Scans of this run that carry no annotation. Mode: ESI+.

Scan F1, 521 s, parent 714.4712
309.2789 [0.23] | 311.2891 [0.15] | 411.3611 [0.15] | 711.4486 [0.42] | 711.4886 [0.27] | 711.5321 [0.28] | 712.1182 [0.15] | 712.4531 [0.21] | 712.4990 [0.38] | 714.4691 [1.00]

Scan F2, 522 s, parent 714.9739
137.1122 [0.17] | 183.1359 [0.16] | 711.4646 [0.31] | 711.5039 [0.46] | 711.5435 [0.33] | 711.9573 [0.21] | 712.4218 [0.28] | 713.4256 [0.23] | 713.4737 [0.74] | 714.9685 [1.00]

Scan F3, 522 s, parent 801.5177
184.0747 [0.89] | 309.2805 [0.17] | 797.5383 [0.21] | 798.0269 [0.23] | 798.5811 [0.16] | 799.4924 [0.19] | 799.5297 [0.39] | 799.5739 [0.21] | 800.0084 [0.30] | 801.5196 [1.00]

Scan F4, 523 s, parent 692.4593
283.2675 [0.23] | 321.2395 [0.22] | 657.4498 [0.29] | 673.4877 [0.24] | 689.4565 [0.53] | 689.9765 [0.56] | 690.4499 [0.47] | 690.4854 [0.48] | 690.9466 [0.39] | 692.4595 [1.00]

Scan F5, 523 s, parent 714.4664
305.2427 [0.14] | 309.2791 [0.17] | 710.9728 [0.13] | 711.4656 [0.47] | 711.5342 [0.19] | 711.9546 [0.40] | 712.4540 [0.26] | 712.4883 [0.22] | 712.9600 [0.20] | 714.4631 [1.00]

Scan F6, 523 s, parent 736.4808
177.1138 [0.12] | 309.2800 [0.15] | 312.2903 [0.11] | 682.4738 [0.10] | 733.4771 [0.48] | 733.5551 [0.22] | 733.9626 [0.17] | 734.4971 [0.26] | 734.9142 [0.12] | 736.4849 [1.00]

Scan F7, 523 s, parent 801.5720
184.0713 [0.10] | 309.2805 [0.13] | 797.5383 [0.10] | 798.0128 [0.10] | 798.5165 [0.10] | 798.5701 [0.10] | 799.0532 [0.09] | 799.5096 [0.15] | 799.5729 [0.09] | 801.5728 [1.00]

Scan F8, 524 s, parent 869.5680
309.2818 [0.51] | 439.3522 [0.35] | 865.5466 [0.65] | 866.0610 [0.61] | 866.5367 [0.39] | 866.6336 [0.35] | 866.6759 [0.33] | 867.5680 [0.88] | 867.6213 [1.00] | 868.0607 [0.94]

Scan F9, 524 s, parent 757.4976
307.2627 [0.37] | 309.2748 [0.26] | 343.1788 [0.41] | 753.5481 [0.38] | 754.5866 [0.26] | 754.9947 [0.32] | 755.4813 [0.64] | 755.5110 [0.83] | 755.9745 [0.59] | 757.4871 [1.00]

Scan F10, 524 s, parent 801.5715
184.0749 [0.05] | 309.2774 [0.03] | 311.2965 [0.04] | 797.5103 [0.06] | 798.5160 [0.04] | 799.0189 [0.08] | 799.5165 [0.06] | 799.5464 [0.06] | 800.0121 [0.04] | 801.5701 [1.00]

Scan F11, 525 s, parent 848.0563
309.2775 [0.25] | 844.5262 [0.28] | 844.5775 [0.54] | 845.0404 [0.26] | 845.0867 [0.36] | 845.5410 [0.55] | 845.6014 [1.00] | 846.0628 [0.43] | 846.5512 [0.56] | 848.0615 [0.86]

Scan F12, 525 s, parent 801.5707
184.0731 [0.12] | 307.2688 [0.06] | 309.2783 [0.09] | 797.5215 [0.05] | 797.5621 [0.05] | 798.5317 [0.08] | 799.0131 [0.07] | 799.5114 [0.06] | 799.6069 [0.08] | 801.5721 [1.00]

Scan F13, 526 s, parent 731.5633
283.2660 [0.06] | 311.2980 [0.05] | 728.4786 [0.08] | 728.5367 [0.14] | 728.9633 [0.05] | 729.0023 [0.06] | 729.4616 [0.07] | 729.5461 [0.31] | 729.9553 [0.04] | 731.5662 [1.00]

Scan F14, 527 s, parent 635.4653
211.0961 [0.50] | 233.0772 [0.10] | 325.2966 [0.14] | 615.5223 [0.10] | 617.4579 [0.36] | 618.4608 [0.35] | 632.4478 [0.40] | 633.4537 [0.32] | 633.7617 [0.09] | 635.4612 [1.00]

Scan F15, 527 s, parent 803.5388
163.1134 [0.16] | 184.0747 [0.29] | 309.2777 [0.30] | 799.5212 [0.28] | 800.5053 [0.16] | 800.5400 [0.26] | 800.5988 [0.30] | 801.0211 [0.21] | 801.5663 [1.00] | 802.0179 [0.40]

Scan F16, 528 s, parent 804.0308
177.1118 [0.10] | 283.2687 [0.14] | 309.2791 [0.24] | 800.5997 [0.12] | 800.6457 [0.11] | 801.0649 [0.10] | 801.5715 [0.52] | 802.0192 [0.46] | 802.2445 [0.11] | 804.0337 [1.00]

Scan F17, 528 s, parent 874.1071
184.0756 [0.10] | 307.2719 [0.18] | 869.5559 [0.21] | 870.0757 [0.64] | 870.5832 [0.41] | 871.0725 [0.17] | 871.6125 [0.63] | 872.1048 [0.16] | 872.6049 [0.51] | 874.1000 [1.00]

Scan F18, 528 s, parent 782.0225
177.1102 [0.22] | 283.2663 [0.20] | 309.2818 [0.17] | 311.2853 [0.18] | 778.5074 [0.19] | 779.5046 [0.54] | 779.5602 [0.27] | 780.0084 [0.63] | 780.5049 [0.30] | 782.0224 [1.00]

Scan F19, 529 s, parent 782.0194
307.2703 [0.12] | 309.2836 [0.42] | 311.2945 [0.13] | 778.4869 [0.17] | 778.5236 [0.22] | 779.0068 [0.12] | 779.4966 [0.51] | 780.0151 [0.32] | 780.5173 [0.38] | 782.0204 [1.00]

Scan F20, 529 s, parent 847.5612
307.2637 [0.18] | 309.2807 [0.22] | 310.2837 [0.11] | 843.5673 [0.12] | 844.5447 [0.30] | 845.0580 [0.11] | 845.5740 [0.30] | 845.6146 [0.38] | 846.0597 [0.18] | 847.5585 [1.00]

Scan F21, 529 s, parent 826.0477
184.0750 [0.31] | 307.2603 [0.18] | 309.2758 [0.24] | 310.2865 [0.18] | 822.5367 [0.13] | 823.0282 [0.13] | 823.5171 [0.17] | 823.5913 [0.20] | 824.5378 [0.29] | 826.0459 [1.00]

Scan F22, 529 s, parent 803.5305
184.0752 [0.11] | 307.2635 [0.17] | 309.2778 [0.18] | 323.2564 [0.13] | 799.5164 [0.13] | 800.5411 [0.20] | 801.5215 [0.37] | 801.6208 [0.13] | 802.0125 [0.24] | 803.5289 [1.00]

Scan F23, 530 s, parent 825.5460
184.0737 [0.10] | 307.2671 [0.10] | 309.2823 [0.27] | 821.5985 [0.09] | 822.0290 [0.07] | 822.5408 [0.12] | 822.6198 [0.05] | 823.0396 [0.09] | 823.5511 [0.24] | 825.5442 [1.00]

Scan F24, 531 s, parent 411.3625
95.0894 [0.11] | 107.0503 [0.12] | 123.1151 [0.10] | 163.1491 [0.12] | 177.1618 [0.12] | 252.1637 [0.11] | 271.2121 [0.09] | 366.3205 [0.10] | 409.2275 [0.17] | 411.3579 [1.00]

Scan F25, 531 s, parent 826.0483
184.0715 [0.25] | 307.2628 [0.20] | 309.2806 [0.27] | 822.5717 [0.12] | 822.6174 [0.11] | 823.0612 [0.10] | 823.5601 [0.18] | 824.0176 [0.10] | 824.5378 [0.29] | 826.0468 [1.00]

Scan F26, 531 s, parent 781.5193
307.2625 [0.10] | 309.2789 [0.15] | 311.3004 [0.17] | 777.4973 [0.09] | 778.0060 [0.09] | 778.5195 [0.09] | 778.5757 [0.09] | 779.0267 [0.08] | 779.5507 [0.25] | 781.5208 [1.00]

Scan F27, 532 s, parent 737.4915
262.2512 [0.26] | 283.2634 [0.12] | 299.0687 [0.10] | 307.2594 [0.12] | 309.2823 [0.19] | 724.5740 [0.12] | 734.5364 [0.11] | 735.4807 [0.48] | 735.9726 [0.21] | 737.4877 [1.00]

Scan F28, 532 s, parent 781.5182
223.0583 [0.04] | 307.2586 [0.08] | 309.2740 [0.15] | 310.2888 [0.07] | 778.4933 [0.12] | 778.5498 [0.05] | 779.4983 [0.05] | 779.5807 [0.06] | 780.0103 [0.05] | 781.5180 [1.00]

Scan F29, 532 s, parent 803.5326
307.2626 [0.04] | 309.2773 [0.19] | 310.2853 [0.05] | 715.9813 [0.05] | 799.5944 [0.05] | 800.5268 [0.11] | 801.0170 [0.06] | 801.0648 [0.04] | 801.5712 [0.18] | 803.5317 [1.00]

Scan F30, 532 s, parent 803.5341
307.2612 [0.14] | 309.2775 [0.14] | 784.0290 [0.05] | 799.5331 [0.05] | 800.0177 [0.10] | 800.4913 [0.06] | 801.0310 [0.07] | 801.5522 [0.24] | 802.0240 [0.06] | 803.5356 [1.00]

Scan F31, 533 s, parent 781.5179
309.2817 [0.19] | 777.4907 [0.05] | 777.5565 [0.05] | 778.5009 [0.07] | 778.5878 [0.05] | 778.9947 [0.05] | 779.0286 [0.05] | 779.5006 [0.11] | 779.5636 [0.12] | 781.5179 [1.00]

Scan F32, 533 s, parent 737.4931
262.2509 [0.12] | 307.2585 [0.10] | 309.2791 [0.14] | 734.4846 [0.11] | 734.9620 [0.10] | 735.0203 [0.07] | 735.3794 [0.06] | 735.4810 [0.14] | 735.9813 [0.12] | 737.4913 [1.00]

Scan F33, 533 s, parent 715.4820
95.0852 [0.08] | 133.0845 [0.09] | 307.2610 [0.11] | 309.2829 [0.12] | 712.4498 [0.13] | 712.9974 [0.09] | 713.4764 [0.13] | 713.5321 [0.09] | 713.9741 [0.14] | 715.4742 [1.00]

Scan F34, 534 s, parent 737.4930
133.0858 [0.05] | 262.2554 [0.06] | 283.2600 [0.05] | 307.2649 [0.15] | 309.2800 [0.11] | 734.0076 [0.06] | 734.5067 [0.05] | 735.4797 [0.21] | 735.9676 [0.07] | 737.4924 [1.00]

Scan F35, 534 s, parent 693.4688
283.2631 [0.09] | 307.2609 [0.15] | 309.2812 [0.34] | 311.2860 [0.12] | 423.7996 [0.08] | 690.4493 [0.12] | 690.4941 [0.16] | 691.4645 [0.26] | 691.5353 [0.10] | 693.4655 [1.00]

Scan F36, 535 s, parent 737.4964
262.2549 [0.05] | 263.2409 [0.04] | 307.2710 [0.06] | 309.2750 [0.11] | 310.2847 [0.04] | 694.4097 [0.04] | 735.4784 [0.14] | 735.5251 [0.05] | 735.9461 [0.04] | 737.4939 [1.00]

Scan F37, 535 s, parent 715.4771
95.0838 [0.06] | 147.1150 [0.05] | 307.2660 [0.08] | 308.2619 [0.05] | 309.2841 [0.09] | 311.2900 [0.06] | 712.4973 [0.06] | 712.9835 [0.05] | 713.4728 [0.22] | 715.4784 [1.00]

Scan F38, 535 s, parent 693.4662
289.2566 [0.06] | 307.2637 [0.10] | 309.2774 [0.19] | 663.4564 [0.05] | 690.5347 [0.05] | 690.9311 [0.05] | 690.9794 [0.04] | 691.4608 [0.23] | 691.9522 [0.11] | 693.4669 [1.00]

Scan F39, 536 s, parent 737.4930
262.2517 [0.07] | 307.2651 [0.13] | 309.2793 [0.18] | 724.5805 [0.06] | 734.9691 [0.04] | 735.0107 [0.06] | 735.4796 [0.08] | 735.5197 [0.10] | 735.9811 [0.06] | 737.4901 [1.00]

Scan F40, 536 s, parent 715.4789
265.2496 [0.04] | 307.2665 [0.10] | 309.2809 [0.19] | 310.2858 [0.04] | 711.5131 [0.04] | 712.4850 [0.07] | 712.5559 [0.05] | 713.4683 [0.04] | 713.5117 [0.08] | 715.4785 [1.00]

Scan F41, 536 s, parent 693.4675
81.0689 [0.05] | 153.0917 [0.05] | 307.2589 [0.12] | 309.2828 [0.12] | 310.2780 [0.08] | 377.2300 [0.05] | 690.4281 [0.06] | 691.4554 [0.17] | 691.9501 [0.09] | 693.4637 [1.00]

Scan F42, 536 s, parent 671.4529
101.0620 [0.10] | 117.0912 [0.11] | 283.2682 [0.20] | 307.2734 [0.10] | 309.2817 [0.18] | 668.5436 [0.10] | 669.4808 [0.30] | 669.5309 [0.13] | 669.9468 [0.15] | 671.4543 [1.00]

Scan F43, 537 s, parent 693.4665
217.1117 [0.05] | 225.1110 [0.06] | 308.2760 [0.05] | 309.2812 [0.38] | 367.3606 [0.05] | 690.9879 [0.07] | 691.4473 [0.21] | 691.4869 [0.13] | 691.9611 [0.05] | 693.4633 [1.00]

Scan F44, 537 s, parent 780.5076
89.0607 [0.10] | 283.2651 [0.11] | 309.2761 [0.20] | 323.2731 [0.15] | 776.4980 [0.20] | 777.5280 [0.29] | 777.6027 [0.20] | 778.0264 [0.15] | 778.5333 [0.13] | 780.5109 [1.00]

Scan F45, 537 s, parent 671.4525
245.1372 [0.13] | 283.2653 [0.09] | 307.2653 [0.22] | 309.2815 [0.33] | 608.4994 [0.09] | 667.9406 [0.11] | 669.4400 [0.12] | 669.4957 [0.10] | 669.9263 [0.11] | 671.4557 [1.00]

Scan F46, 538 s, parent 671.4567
283.2604 [0.09] | 307.2606 [0.12] | 309.2789 [0.38] | 331.1663 [0.08] | 668.4211 [0.08] | 669.3351 [0.09] | 669.4018 [0.16] | 669.4416 [0.12] | 669.9361 [0.15] | 671.4544 [1.00]

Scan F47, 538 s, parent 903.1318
307.2624 [0.14] | 899.5544 [0.17] | 899.6102 [0.25] | 900.1500 [0.26] | 900.5964 [0.13] | 900.6578 [0.14] | 900.6926 [0.18] | 900.9149 [0.15] | 901.6038 [0.26] | 903.1210 [1.00]

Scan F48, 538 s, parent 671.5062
89.0597 [0.03] | 123.0451 [0.03] | 307.2642 [0.07] | 309.2840 [0.06] | 310.2839 [0.03] | 668.4406 [0.04] | 669.4540 [0.06] | 669.4996 [0.07] | 669.5378 [0.04] | 671.5087 [1.00]

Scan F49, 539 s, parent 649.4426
89.0575 [0.27] | 264.2701 [0.21] | 309.2784 [0.17] | 367.3575 [0.24] | 646.4811 [0.26] | 646.5370 [0.44] | 647.4538 [0.64] | 647.4771 [0.56] | 647.5439 [0.27] | 649.4395 [1.00]

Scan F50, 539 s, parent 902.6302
125.0974 [0.06] | 309.2788 [0.24] | 736.4911 [0.06] | 899.0887 [0.09] | 899.6494 [0.15] | 900.1136 [0.09] | 900.5774 [0.19] | 900.7015 [0.11] | 901.1046 [0.15] | 902.6223 [1.00]

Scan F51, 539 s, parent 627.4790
127.0762 [0.04] | 179.1040 [0.04] | 228.1265 [0.04] | 542.0176 [0.06] | 588.5428 [0.04] | 624.0356 [0.56] | 624.4268 [0.09] | 625.4379 [0.05] | 625.4659 [0.05] | 627.4808 [1.00]

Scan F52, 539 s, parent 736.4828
244.0462 [0.08] | 307.2597 [0.14] | 309.2849 [0.24] | 718.0024 [0.08] | 732.9665 [0.07] | 733.0071 [0.08] | 733.4918 [0.09] | 733.5628 [0.11] | 734.5378 [0.14] | 736.4803 [1.00]

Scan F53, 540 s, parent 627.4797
245.9350 [0.04] | 266.0151 [0.04] | 287.9503 [0.04] | 309.2765 [0.07] | 542.0050 [0.05] | 623.0297 [0.07] | 624.0347 [0.65] | 624.4130 [0.09] | 625.0256 [0.08] | 627.4824 [1.00]

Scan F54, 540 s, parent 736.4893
279.2317 [0.04] | 309.2758 [0.14] | 345.2422 [0.05] | 671.4563 [0.06] | 679.4435 [0.05] | 733.5057 [0.12] | 733.5870 [0.05] | 734.0226 [0.09] | 734.5176 [0.09] | 736.4868 [1.00]

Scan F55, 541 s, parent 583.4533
133.0843 [0.03] | 153.0583 [0.04] | 302.2081 [0.04] | 427.3653 [0.03] | 455.9916 [0.03] | 558.0057 [0.10] | 580.5503 [0.09] | 581.4093 [0.05] | 581.4964 [0.03] | 583.4533 [1.00]

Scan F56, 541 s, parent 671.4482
118.0695 [0.04] | 309.2224 [0.04] | 309.2805 [0.18] | 411.3563 [0.05] | 412.3685 [0.05] | 444.2791 [0.05] | 668.9701 [0.06] | 669.3813 [0.06] | 669.5229 [0.12] | 671.4528 [1.00]

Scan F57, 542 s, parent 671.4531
171.1039 [0.04] | 265.2654 [0.04] | 283.2602 [0.04] | 307.2629 [0.08] | 309.2758 [0.11] | 640.9496 [0.04] | 668.4257 [0.06] | 669.4567 [0.05] | 669.5005 [0.04] | 671.4489 [1.00]

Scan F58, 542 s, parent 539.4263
97.1020 [0.04] | 127.0989 [0.04] | 211.2106 [0.03] | 282.2802 [0.15] | 309.1605 [0.03] | 365.1709 [0.03] | 536.8639 [0.04] | 537.4414 [0.05] | 537.5404 [0.04] | 539.4280 [1.00]

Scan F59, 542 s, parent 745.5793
262.2488 [0.04] | 307.2264 [0.04] | 309.2750 [0.06] | 742.4576 [0.04] | 742.4910 [0.05] | 742.5417 [0.05] | 743.4908 [0.06] | 743.5690 [0.21] | 743.9781 [0.05] | 745.5799 [1.00]

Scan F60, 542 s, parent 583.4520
89.0546 [0.12] | 111.1161 [0.15] | 215.1128 [0.09] | 261.1449 [0.15] | 295.1530 [0.10] | 351.9497 [0.09] | 558.0228 [0.09] | 580.3484 [0.09] | 581.3656 [0.13] | 583.4492 [1.00]
